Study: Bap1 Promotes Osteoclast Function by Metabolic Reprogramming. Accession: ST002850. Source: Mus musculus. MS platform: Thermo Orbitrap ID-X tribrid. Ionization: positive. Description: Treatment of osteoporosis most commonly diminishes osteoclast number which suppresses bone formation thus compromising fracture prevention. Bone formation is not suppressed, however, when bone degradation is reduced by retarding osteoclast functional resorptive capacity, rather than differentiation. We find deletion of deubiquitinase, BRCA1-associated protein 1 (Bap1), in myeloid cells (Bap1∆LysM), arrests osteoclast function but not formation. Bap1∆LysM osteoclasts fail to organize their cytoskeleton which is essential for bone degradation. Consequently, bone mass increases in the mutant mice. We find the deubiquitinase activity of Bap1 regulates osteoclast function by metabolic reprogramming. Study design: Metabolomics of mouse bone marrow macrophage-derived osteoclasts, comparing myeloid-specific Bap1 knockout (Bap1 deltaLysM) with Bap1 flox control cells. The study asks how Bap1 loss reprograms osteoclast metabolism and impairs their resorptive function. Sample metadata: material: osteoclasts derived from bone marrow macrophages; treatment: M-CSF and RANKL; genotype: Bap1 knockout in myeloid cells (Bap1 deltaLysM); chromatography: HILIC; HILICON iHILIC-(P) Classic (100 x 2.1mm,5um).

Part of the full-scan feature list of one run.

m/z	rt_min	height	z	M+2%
171.149	8.63	1.0e4	-	-
655.104	8.63	1.0e4	-	-
596.852	8.63	6.7e3	-	-
708.509	8.63	6.2e3	-	-
126.103	8.63	5.9e3	-	-
392.915	8.63	5.9e3	-	-
219.994	8.63	5.7e3	-	-
394.891	8.66	1.8e4	-	-
205.155	8.66	1.5e4	-	-
374.905	8.66	1.2e4	-	-
104.117	8.66	1.2e4	-	-
710.933	8.66	7.2e3	-	-
163.087	8.66	5.3e3	-	-
214.927	8.66	4.1e3	-	-
158.961	8.69	3.7e4	-	-
236.938	8.69	2.2e4	-	-
552.845	8.69	2.0e4	-	-
199.181	8.69	7.3e3	-	-
393.907	8.69	6.5e3	-	-
179.093	8.69	4.3e3	-	-
126.022	8.69	3.9e3	-	-
130.109	8.72	5.3e4	-	-
528.899	8.72	4.2e4	-	-
258.663	8.72	8.2e3	-	-
728.809	8.72	7.1e3	-	-
572.851	8.72	6.3e3	-	-
275.988	8.72	6.1e3	-	-
354.939	8.72	5.6e3	-	-
173.082	8.72	4.7e3	-	-
126.091	8.75	6.3e3	-	-
195.138	8.75	5.3e3	-	-
259.975	8.75	5.2e3	-	-
148.060	8.75	3.5e3	-	-
726.845	8.79	1.3e4	-	-
760.585	8.79	8.7e3	-	-
155.118	8.79	6.5e3	-	-
338.342	8.79	6.3e3	-	-
536.885	8.79	4.7e3	-	-
265.112	8.82	9.7e4	1	4
374.917	8.82	6.8e4	-	-
